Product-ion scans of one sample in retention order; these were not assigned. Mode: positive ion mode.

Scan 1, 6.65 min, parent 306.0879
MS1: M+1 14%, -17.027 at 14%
M/Z	I
44.0506	6
55.0220	9
56.0525	9
60.0448	9
70.0645	6
74.0607	100
76.0415	55
83.0605	15
84.0471	53
85.0421	43
92.0214	27
102.0592	6
112.0372	15
113.0420	15
116.0759	12
118.9078	6
120.0137	6
129.0696	12
130.0534	100
131.0506	65
139.0358	6
140.0236	6
142.0564	6
158.0966	9
159.0789	31
160.0144	12
169.0631	9
177.0362	70
181.0680	19
185.0439	37
186.0278	15
214.0202	9
231.0468	9
242.0654	9
243.0570	15
288.0791	12

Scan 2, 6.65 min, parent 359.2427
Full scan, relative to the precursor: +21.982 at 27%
M/Z	I
40.0296	7
44.0515	7
55.0115	7
70.0668	65
70.9566	7
76.0415	13
84.0458	20
85.0408	26
88.0781	100
102.0578	20
113.0196	7
116.0729	20
124.0751	7
126.0633	7
127.0878	13
128.9530	7
129.1095	13
130.0550	26
131.0136	7
132.0548	7
133.0628	7
141.0699	7
147.0885	7
155.0911	7
156.0833	7
159.0328	7
170.1430	7
175.1229	7
177.0400	13
181.1059	13
184.0797	7
185.0974	20
215.1195	13
246.8931	13
324.1724	13
357.3194	13

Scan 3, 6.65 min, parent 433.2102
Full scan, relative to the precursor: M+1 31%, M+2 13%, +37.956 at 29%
M/Z	I
70.0680	98
84.0458	17
85.0771	17
88.0781	34
95.0592	34
115.0592	17
126.0570	68
133.0547	17
149.0242	17
155.9604	34
164.1221	17
168.0705	17
174.0997	17
185.0802	17
186.0911	17
191.0217	17
201.1220	17
204.0926	51
205.2486	17
213.0919	68
214.1004	34
223.1705	17
230.1185	100
243.0307	17
247.9542	17
249.1196	17
250.0899	17
258.1210	17
262.1238	17
264.9208	17
270.1318	17
270.3005	17
271.1514	17
278.0962	17
312.6795	34
313.1618	68

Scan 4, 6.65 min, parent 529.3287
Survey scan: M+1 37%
M/Z	I
40.0563	4
80.9404	4
86.1043	4
99.9575	4
110.0763	4
126.0617	7
136.0641	4
140.8430	4
142.9170	4
162.0260	4
166.0578	4
171.0001	4
184.0797	4
197.1260	4
199.0803	4
211.1311	11
213.0981	4
228.1485	7
230.1248	7
237.9505	4
244.1603	4
253.2826	4
261.9873	4
272.8364	4
299.1001	7
302.1900	7
318.2584	4
325.0840	4
345.7836	4
368.0219	4
374.0505	4
382.2271	4
388.7362	4
395.0795	4
396.2788	4
529.3322	100

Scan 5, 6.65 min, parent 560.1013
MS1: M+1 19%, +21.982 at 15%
M/Z	I
46.0674	4
97.0287	6
136.0657	100
194.8653	2
202.0019	2
207.0789	2
215.1236	4
222.2079	2
225.1168	4
232.0947	4
249.9032	2
252.1767	4
261.0101	2
297.1492	2
307.1648	2
313.3185	2
320.9593	2
328.1317	2
330.0745	2
346.9841	2
348.0871	94
350.8510	2
352.0655	2
369.0201	2
370.7527	2
370.8636	2
371.8576	2
385.1700	2
400.3176	2
409.7160	2
428.0515	38
444.1040	4
524.0717	6
529.3322	6
542.0828	6
560.0956	6

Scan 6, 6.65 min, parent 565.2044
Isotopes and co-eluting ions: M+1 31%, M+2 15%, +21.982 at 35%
M/Z	I
95.8597	8
130.0534	24
153.0015	8
180.0917	100
181.0851	8
194.0579	8
204.0966	16
212.0121	8
229.1218	8
232.0925	16
258.0623	16
260.0891	8
261.9919	8
282.0357	8
286.0408	8
302.3781	8
306.0451	8
318.1857	8
331.1170	8
333.0763	8
348.0819	24
352.9099	8
361.0829	16
362.1894	16
369.9954	8
381.0850	8
400.0449	8
415.0986	8
428.0486	16
428.2347	8
436.1201	24
439.4840	8
450.1872	8
453.0454	8
460.9286	8
490.1251	32

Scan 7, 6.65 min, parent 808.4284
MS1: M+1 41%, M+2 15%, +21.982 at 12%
M/Z	I
62.9809	1
76.0685	1
86.0977	1
92.9987	1
144.1512	1
150.0089	1
158.8822	1
163.1639	1
180.0973	1
233.8386	2
246.7584	1
267.8867	1
303.9221	1
340.0426	1
351.3039	1
380.8271	1
441.2447	1
458.1840	1
502.7092	1
529.1802	2
530.3091	1
562.3030	1
563.2264	1
565.2929	1
566.8778	1
611.4199	1
614.8616	1
632.4091	1
644.2756	1
713.0767	1
733.7829	1
746.3881	1
790.3417	1
803.7084	1
805.8853	1
808.4366	100

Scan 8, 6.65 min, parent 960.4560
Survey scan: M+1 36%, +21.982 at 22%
M/Z	I
158.1001	2
186.0911	5
187.1143	7
204.0946	11
224.8975	2
274.1077	5
292.1100	15
304.2015	41
343.7873	2
362.3980	2
366.1532	9
375.2148	2
390.1978	5
410.1826	2
413.2481	2
423.7416	2
454.1828	5
466.2512	2
483.8882	2
489.2823	2
497.3856	2
505.7451	2
507.2917	100
508.2957	2
520.7438	2
617.6456	2
651.3293	2
655.1403	2
657.2643	31
658.1474	2
669.3534	26
672.4147	2
808.4207	68
942.4530	5
957.4791	5
960.4472	40

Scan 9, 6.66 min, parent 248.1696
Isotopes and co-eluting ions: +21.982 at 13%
M/Z	I
44.0506	14
70.0668	14
71.9486	14
74.0631	68
84.0845	100
91.0466	14
97.0452	27
98.0975	14
99.0099	14
111.1345	14
122.0701	14
124.0438	27
129.1047	27
130.0886	41
136.0690	14
137.0544	14
143.0548	14
147.1208	27
150.0226	14
153.8527	14
154.9336	14
160.0463	14
168.0395	14
171.9276	12
174.0737	12
175.1117	12
178.8453	12
178.9938	12
186.9471	12
188.0440	14
189.0552	12
193.9698	12
195.2441	12
213.1719	14
239.0682	14
248.1733	14

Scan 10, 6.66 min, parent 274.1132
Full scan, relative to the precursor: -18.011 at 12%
M/Z	I
56.0515	15
70.0668	8
74.0619	8
75.0424	8
84.0445	30
99.0603	38
102.0620	22
107.0656	8
108.0567	8
119.9783	8
123.0596	8
124.0406	8
125.0743	74
126.9706	8
128.0338	15
130.0550	15
135.0578	22
136.0460	8
138.0549	8
141.0682	8
142.8364	8
145.0638	15
149.8695	8
150.1914	8
150.9467	8
152.0416	8
153.0710	38
155.9657	8
165.0759	8
169.0631	100
171.0883	38
180.0860	15
181.0680	15
183.9882	15
199.0822	42
228.1082	15

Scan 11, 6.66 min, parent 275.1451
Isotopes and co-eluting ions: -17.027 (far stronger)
M/Z	I
48.9223	11
56.0504	11
60.0567	22
69.0681	11
70.0680	100
71.0478	22
72.0833	11
84.0832	11
85.0317	11
88.0781	11
95.0619	22
97.0813	11
99.0547	22
109.0686	11
111.0205	11
112.0892	33
115.0848	22
116.0714	11
118.0511	22
125.0774	33
126.0633	11
136.0624	11
138.0615	11
142.9271	11
152.0694	22
155.0386	22
158.0984	33
170.0678	33
171.0828	22
172.0842	22
175.1266	33
198.0821	33
200.0829	33
212.1103	22
215.1030	22
240.1080	22

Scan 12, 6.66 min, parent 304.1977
M/Z	I
70.0668	40
84.0845	60
108.8925	20
110.0615	20
111.1227	40
112.0743	20
121.0335	20
123.0612	20
128.0768	40
129.0217	20
130.0534	60
137.0099	20
147.0850	20
155.0316	20
156.0692	100
157.0152	20
158.0860	20
159.0806	20
165.0181	40
167.0572	20
169.0649	20
170.1484	20
171.2152	20
173.1256	20
174.0551	20
175.0187	40
175.1191	20
177.0418	20
179.0558	20
184.0797	40
185.0381	40
201.0382	40
211.0392	60
240.0558	80
267.2959	40
286.0622	60

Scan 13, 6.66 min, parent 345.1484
M/Z	I
58.0663	8
69.0483	8
70.0668	63
74.0619	17
81.0390	17
84.0458	17
98.0238	17
114.0033	17
126.0664	17
127.0878	71
138.0582	8
141.0064	8
152.0364	25
155.0823	17
167.0408	25
168.0104	17
173.0609	25
181.9977	17
191.0508	17
199.0228	70
203.0518	17
216.0480	17
225.0493	17
226.0814	17
253.0322	33
270.0833	17
271.0496	17
276.0703	17
278.0845	17
281.0617	17
283.0514	33
296.0890	33
298.1117	17
300.0706	33
310.0632	100
328.0706	42

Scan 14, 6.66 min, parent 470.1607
M/Z	I
70.0657	12
116.0774	6
129.1047	32
164.0753	6
176.1137	3
178.8772	3
179.0502	3
183.9272	3
192.0603	3
197.9457	3
208.0669	9
213.1329	100
216.0956	3
216.8524	3
224.0910	3
225.1315	6
226.0751	6
227.1180	3
238.0784	3
240.1494	3
245.1252	3
246.1252	3
291.0732	6
295.0983	36
300.0366	3
308.1039	6
310.0533	6
313.0822	3
315.0123	3
319.1866	6
323.1004	16
337.2107	12
348.0818	6
355.2158	9
373.2246	6
386.1138	9

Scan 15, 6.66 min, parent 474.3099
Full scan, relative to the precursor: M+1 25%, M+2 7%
M/Z	I
53.9669	2
70.0657	3
72.0869	2
74.0631	3
84.0871	2
86.1003	2
120.0676	2
129.1063	23
130.0902	3
143.1254	2
171.1232	2
175.1266	2
177.1297	1
185.0974	1
186.0968	1
189.1692	8
196.1209	1
197.1161	1
201.0442	1
212.1472	4
213.1309	3
230.1568	7
244.1756	3
245.1252	2
281.1725	2
287.1233	1
293.1725	2
299.1584	1
310.7193	1
311.1803	1
314.1823	1
323.1863	5
341.1967	3
359.2053	2
400.2444	2
474.3152	100

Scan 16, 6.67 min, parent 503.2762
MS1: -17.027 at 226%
M/Z	I
72.0738	4
73.0302	4
101.0734	9
129.1063	9
130.0678	4
130.8656	4
140.0269	4
175.1191	9
177.9255	4
183.1542	4
189.1634	4
208.1176	4
242.1288	4
245.1451	9
249.0974	4
259.0746	4
275.1604	4
283.0845	9
287.9908	4
299.2386	9
300.1583	9
301.0184	4
310.1746	4
312.9405	4
323.1888	4
329.1635	4
354.0751	9
356.1010	4
374.0641	4
380.0157	4
382.1144	4
400.7394	9
466.2117	9
474.3122	40
485.2740	9
503.2797	100

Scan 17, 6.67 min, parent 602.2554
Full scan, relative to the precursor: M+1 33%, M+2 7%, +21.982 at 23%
M/Z	I
149.0757	6
164.9820	6
186.0796	6
213.0878	11
214.1477	6
240.1168	11
241.0781	6
254.8551	6
258.1232	22
302.1851	6
305.1287	6
306.2467	6
308.0842	6
311.2001	11
326.1490	6
327.1244	100
338.6704	6
344.1573	6
345.1540	11
348.3939	6
354.8874	6
359.1254	6
366.4464	6
399.2526	11
407.2448	11
408.2636	11
440.6957	6
456.1826	22
503.2859	11
505.2868	11
567.2090	11
584.3599	11
585.2198	11
585.3558	11
588.1779	11
602.2593	84

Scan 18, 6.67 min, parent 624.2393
M/Z	I
57.9368	8
70.0645	16
86.0990	8
100.8983	8
110.9968	16
174.1219	8
190.1195	8
220.9297	8
221.0927	8
260.8716	8
272.1868	8
295.0935	8
310.3330	8
311.2745	8
327.1345	24
349.0973	16
367.8089	8
369.1443	8
374.0369	8
387.0367	8
391.7706	8
394.9817	8
399.2385	8
403.0836	8
408.2352	8
429.2386	8
456.1706	8
472.3279	8
484.2839	8
486.7705	8
491.0215	8
555.1210	16
577.4230	16
602.2421	16
602.3801	24
624.2327	100

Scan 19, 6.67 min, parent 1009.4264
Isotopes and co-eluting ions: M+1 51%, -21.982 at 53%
M/Z	I
151.9793	2
195.9871	2
211.1331	2
259.3122	2
284.9105	2
286.9923	2
291.9034	2
298.1990	2
301.0233	3
306.7929	2
320.1892	2
330.0847	2
343.2116	2
355.1151	2
379.2025	2
390.9838	2
460.2439	2
474.8633	2
489.8823	2
509.8969	2
523.0233	2
624.2503	5
628.9608	2
658.6846	2
676.8863	2
684.9615	2
687.2844	2
699.0691	2
709.3960	2
724.2623	2
756.4233	2
763.1716	2
764.0414	2
778.1293	2
814.9509	2
1009.4183	100

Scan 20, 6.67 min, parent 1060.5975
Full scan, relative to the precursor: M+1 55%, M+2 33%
M/Z	I
53.0059	4
72.9498	2
170.8862	2
204.2331	2
234.8282	2
279.0555	2
295.9729	2
300.6723	2
307.0835	2
330.0796	2
414.3601	2
416.0382	2
446.7021	2
476.9972	2
490.4486	2
531.8085	2
542.8323	4
548.4163	4
587.4862	2
679.2614	2
717.3386	2
736.2060	2
737.0795	2
767.6000	2
842.3953	2
863.5413	2
902.6376	2
903.7104	2
909.9994	2
948.9962	2
1008.8915	4
1009.2308	6
1009.4228	23
1009.5568	4
1041.8954	4
1060.5956	100

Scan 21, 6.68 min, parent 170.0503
M/Z	I
41.0398	2
56.0515	9
67.0416	2
68.0523	14
81.0454	8
82.0531	2
83.0619	43
95.0619	17
96.0703	51
97.0785	18
107.0657	2
109.0789	17
124.0908	100
125.0759	2

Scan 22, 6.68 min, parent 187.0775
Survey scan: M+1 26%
M/Z	I
43.0177	14
46.0684	14
54.0392	14
55.0522	14
56.0504	14
68.0500	27
70.0692	27
81.0479	14
83.0644	54
84.0446	41
88.0241	14
93.0475	14
95.0633	27
96.0676	68
97.0785	27
98.9890	14
104.0480	14
107.0584	14
109.0804	41
112.0610	14
122.9397	14
124.0908	100
124.9376	12
125.9151	12
126.9723	12
127.1719	12
127.9035	12
130.0518	14
131.8740	12
141.0466	12
142.0364	12
151.0262	12
153.8772	12
155.8692	12
159.0736	14
160.1834	12

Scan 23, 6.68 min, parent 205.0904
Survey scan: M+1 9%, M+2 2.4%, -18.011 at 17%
M/Z	I
56.0515	4
68.0535	5
84.0459	100
85.0318	5
96.0483	3
102.0564	24
118.0695	3
130.0502	26
142.0531	3
148.0617	7

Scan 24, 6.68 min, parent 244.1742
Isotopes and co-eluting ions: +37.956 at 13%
M/Z	I
43.0462	3
56.0526	3
59.9599	3
70.0680	10
83.0888	3
84.0832	100
85.0305	3
95.0880	3
98.0669	5
100.0700	3
101.0099	5
102.0593	3
107.0250	3
111.0546	3
112.0566	3
116.0745	10
122.1183	5
123.0550	3
124.0282	3
125.0743	5
129.1096	5
130.0502	5
136.0428	3
139.0309	3
140.0702	3
141.0132	3
147.1175	3
157.1034	5
166.0742	3
170.9212	3
173.1405	3
177.8019	3
185.1109	3
187.9362	3
188.0499	3
191.9007	5

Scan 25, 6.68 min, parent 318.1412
M/Z	I
46.0665	36
58.0674	18
58.9672	18
61.0289	18
70.0680	100
71.9617	18
84.0832	53
88.0887	36
98.0043	18
100.0124	18
101.1173	18
110.0734	18
116.0866	18
133.0888	18
142.0347	18
146.9846	18
148.0890	18
152.0903	18
158.0984	18
171.9977	18
173.0702	18
181.0549	18
185.0937	36
195.0989	18
200.8810	18
212.1453	18
213.0961	18
235.2528	18
238.1197	18
246.1694	18
247.1428	18
256.1447	18
273.1129	18
295.8208	18
307.0467	18
309.1608	18

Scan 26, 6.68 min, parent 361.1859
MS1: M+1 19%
M/Z	I
70.0657	10
72.0476	6
84.0845	85
88.0425	31
100.0461	13
101.1060	10
122.0717	6
123.0582	6
126.0965	10
129.1032	100
130.0887	49
136.0674	10
139.0939	3
145.0588	3
147.1158	60
157.0946	3
158.0967	3
159.0612	3
163.0904	3
166.0688	6
167.0355	3
172.0788	3
173.0370	3
175.1304	3
184.1160	6
187.1144	6
198.1277	6
208.1116	10
209.0981	16
215.0784	10
226.1259	22
228.1402	6
245.1210	10
262.1490	28
326.0198	6
361.1846	40

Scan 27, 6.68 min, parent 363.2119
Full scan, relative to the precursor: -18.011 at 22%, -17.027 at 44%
M/Z	I
40.9624	25
60.0557	50
68.0511	25
70.0633	25
72.0464	25
84.0832	100
86.1030	25
87.1009	50
88.0438	50
98.0210	25
102.0522	25
115.0894	50
129.1080	50
130.0502	25
131.9386	25
136.0674	50
145.0825	25
147.0800	25
150.0864	25
155.0772	25
159.0754	25
184.0798	25
189.0959	50
197.0708	25
203.1140	25
213.1433	50
214.1416	25
215.0392	25
217.0429	25
226.1259	75
230.1356	25
264.1483	50
276.1709	50
319.1743	50
345.2090	50
361.1899	50

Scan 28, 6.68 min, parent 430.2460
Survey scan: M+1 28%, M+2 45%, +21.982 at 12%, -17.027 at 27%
M/Z	I
70.0669	4
116.0699	5
122.0748	4
123.0800	5
129.1064	100
156.0623	4
157.0717	4
169.0687	4
186.1295	80
241.1328	5
255.1583	5
267.1605	5
279.1543	4
288.0601	4
293.1270	4
297.1614	13
301.1332	4
315.1797	7
333.2021	4
412.2375	4
413.1597	4

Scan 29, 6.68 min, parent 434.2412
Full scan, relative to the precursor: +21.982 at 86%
M/Z	I
59.0287	20
70.0633	20
72.0822	20
116.1063	20
119.0826	40
129.1064	100
130.0919	20
147.1158	40
161.1078	20
169.0943	20
184.0798	20
186.1334	80
194.9262	20
204.1489	40
212.8459	20
213.0900	20
230.1143	40
231.1216	20
248.7472	20
249.7279	20
261.1896	20
289.7896	20
297.1784	20
305.1805	60
311.1507	20
339.1700	20
341.7293	20
387.2802	20
389.0301	20
390.1619	20
393.0459	20
411.7726	20
412.1719	20
416.2248	40
430.1652	40
430.2731	40

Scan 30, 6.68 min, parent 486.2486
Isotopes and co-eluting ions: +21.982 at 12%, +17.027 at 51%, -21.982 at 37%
M/Z	I
70.0680	40
77.0042	20
86.0952	20
104.1082	40
142.0029	40
155.0824	20
180.9509	20
181.1059	20
187.8457	20
193.0335	20
197.1201	20
213.1002	20
221.0949	20
224.0785	20
226.1618	20
229.1262	20
237.1037	20
240.1321	20
244.0572	20
248.0473	20
255.1044	20
258.1324	40
263.1625	20
272.1893	20
276.1779	20
287.1354	20
288.1340	20
340.2112	20
353.1556	20
353.9616	20
354.2181	20
371.1887	40
373.2303	60
374.0534	100
389.1965	40
469.2757	40

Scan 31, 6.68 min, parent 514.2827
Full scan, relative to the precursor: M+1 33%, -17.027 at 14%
M/Z	I
47.0368	3
51.9208	3
70.0645	7
116.0699	3
123.0628	3
124.9659	3
147.0783	3
150.8881	3
156.0746	3
156.8041	3
169.0413	3
206.0609	7
211.1516	3
236.0575	3
245.0946	3
251.1334	3
269.1373	7
276.1405	3
287.1544	3
331.0865	3
341.0360	3
341.6774	3
357.0592	3
357.2000	3
364.1929	3
368.0302	3
371.2320	7
383.0603	3
399.2191	10
411.0571	3
417.2289	10
419.1660	3
423.3600	3
439.2692	3
486.2562	10
514.2796	100

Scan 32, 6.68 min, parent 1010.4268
M/Z	I
44.9167	5
122.9085	5
160.1211	5
183.8778	5
196.0266	5
221.1513	5
223.0153	5
229.1793	5
254.9607	5
269.1604	5
272.1522	5
285.3473	5
299.7423	5
317.2289	5
336.1073	5
343.0816	5
352.2450	5
391.7347	5
406.1992	5
426.0303	5
467.2351	5
469.9061	5
480.2011	5
482.3037	5
497.7244	5
514.2796	16
525.5561	10
580.7105	5
604.4898	5
647.5869	5
656.9980	5
703.1479	5
719.3392	5
801.5985	5
813.7883	10
1010.4193	100

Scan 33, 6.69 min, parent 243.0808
M/Z	I
54.9438	33
70.0668	100
72.9450	33
74.0232	33
79.0600	33
84.0794	33
107.0991	33
110.0763	67
112.0238	33
116.0245	33
124.0751	33
140.0103	33
150.0967	33
156.0640	29
158.0313	33
160.0606	29
161.0971	29
162.0975	33
164.0105	29
165.0922	29
167.0790	67
168.0760	33
168.9827	29
171.2079	29
172.0548	29
174.9649	29
175.1322	29
178.1075	29
178.8566	29
178.9769	29
180.1237	29
181.0340	29
182.2330	29
184.0188	29
189.1094	33
211.0678	33

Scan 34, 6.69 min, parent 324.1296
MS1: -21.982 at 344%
M/Z	I
46.0655	22
76.0403	22
81.0365	22
84.0484	22
85.0408	32
86.0443	22
92.0214	22
112.0387	22
113.0391	32
121.0506	11
123.0581	32
126.0570	11
129.0680	11
130.0550	81
131.0586	43
132.0467	22
136.0428	11
140.0219	22
142.0313	11
149.0311	11
155.0841	11
158.0330	11
159.9895	11
161.0133	11
169.0577	11
172.9537	11
173.2033	11
177.0381	100
178.0381	54
186.0470	22
195.0832	32
227.0672	22
231.0575	22
235.1450	22
243.0548	22
289.0842	32

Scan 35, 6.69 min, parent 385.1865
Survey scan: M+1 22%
M/Z	I
70.0668	100
88.0254	3
97.0287	3
116.0714	30
127.0910	8
134.0324	34
136.0674	26
155.0876	11
171.0865	3
177.0437	3
196.0639	5
198.1277	15
213.0961	8
231.1023	20
248.0848	3
252.1076	3
270.1203	75
279.1378	3
288.1387	8
385.1866	5

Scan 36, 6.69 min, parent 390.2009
M/Z	I
70.0680	75
84.0459	25
86.0991	75
105.0049	25
112.0893	50
116.0714	50
130.0550	25
134.0324	50
136.0674	25
143.1238	25
151.9949	25
155.0876	25
163.8072	25
169.1527	25
176.1156	25
196.0737	25
198.1257	25
209.0656	25
211.1475	50
215.1463	100
217.0925	25
231.1087	25
241.0913	75
243.1425	25
244.0966	25
249.3127	25
258.0623	25
259.0974	50
270.1226	100
313.0574	25
327.1372	25
329.8397	25
330.0643	25
336.9089	25
348.3704	25
354.9325	25

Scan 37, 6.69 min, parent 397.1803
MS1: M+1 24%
M/Z	I
69.0985	3
72.0464	4
84.0471	3
92.0524	3
97.0301	3
100.0770	100
120.0507	14
121.0521	7
130.0566	3
136.0707	7
145.0350	3
203.1080	3
250.1055	7
298.1166	3
300.1779	3

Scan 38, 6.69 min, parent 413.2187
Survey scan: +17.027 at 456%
M/Z	I
70.0657	50
88.0530	25
100.0784	100
116.0744	25
138.0615	25
140.1217	25
158.8857	25
169.1088	25
175.0913	25
184.0779	25
185.0726	25
187.1201	25
192.1032	25
194.0990	25
198.0822	25
199.1200	25
217.1029	25
218.2163	25
227.1075	75
235.1083	50
245.0659	25
261.3190	21
261.8759	21
262.2354	21
263.1533	21
264.7082	21
265.0352	21
265.2206	21
266.1392	25
267.0892	25
268.1422	21
298.1263	25
298.7260	21
316.1634	25
353.9165	25
367.1220	25

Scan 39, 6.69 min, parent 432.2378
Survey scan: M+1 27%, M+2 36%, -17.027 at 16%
M/Z	I
102.0578	8
112.0491	16
119.0872	8
122.0686	8
125.0963	8
129.1079	8
130.0582	16
133.0920	16
170.0110	8
175.1285	16
179.0371	8
186.1256	8
187.1163	8
194.0775	8
195.1126	16
204.1428	16
209.8710	8
211.0719	8
216.0832	8
217.1070	8
218.1187	8
220.2535	8
224.1205	8
227.1075	8
238.1283	8
240.1081	16
241.0847	8
243.2915	8
252.1031	16
260.1254	8
269.1372	8
273.0942	8
280.1648	8
286.1740	16
379.1834	16
432.2371	100

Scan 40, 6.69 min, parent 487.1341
M/Z	I
70.0657	58
129.1063	20
140.0203	10
145.0621	10
152.0400	25
167.0699	5
179.0578	5
183.1523	5
195.0832	5
197.0392	5
209.1001	5
214.1230	5
218.1437	5
223.7798	10
226.1618	100
233.0656	10
242.1267	15
243.0526	10
246.1914	5
259.0906	5
261.1646	5
283.1910	15
308.1040	15
325.2411	10
343.2585	20
352.2054	10
358.0876	5
368.0355	10
370.2253	20
372.1992	5
374.1729	5
384.0758	10
388.2321	20
400.2727	10
441.2861	10
469.2817	15

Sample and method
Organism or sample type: Homo sapiens
MS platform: ABI Sciex 6600 TripleTOF
Preparation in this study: Cells extracted with acetonitrile:methanol:water 2:2:1 with labeled internal standards, homogenized, sonicated, dried, reconstituted in 50% acetonitrile; HILIC (BEH Amide) UPLC with TripleTOF 6600 IDA, positive mode.
Material: breast cancer cells
Strain: MCF-7
Genotype: YEATS6 knockdown
This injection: sample source: MCF-7 cell
Study: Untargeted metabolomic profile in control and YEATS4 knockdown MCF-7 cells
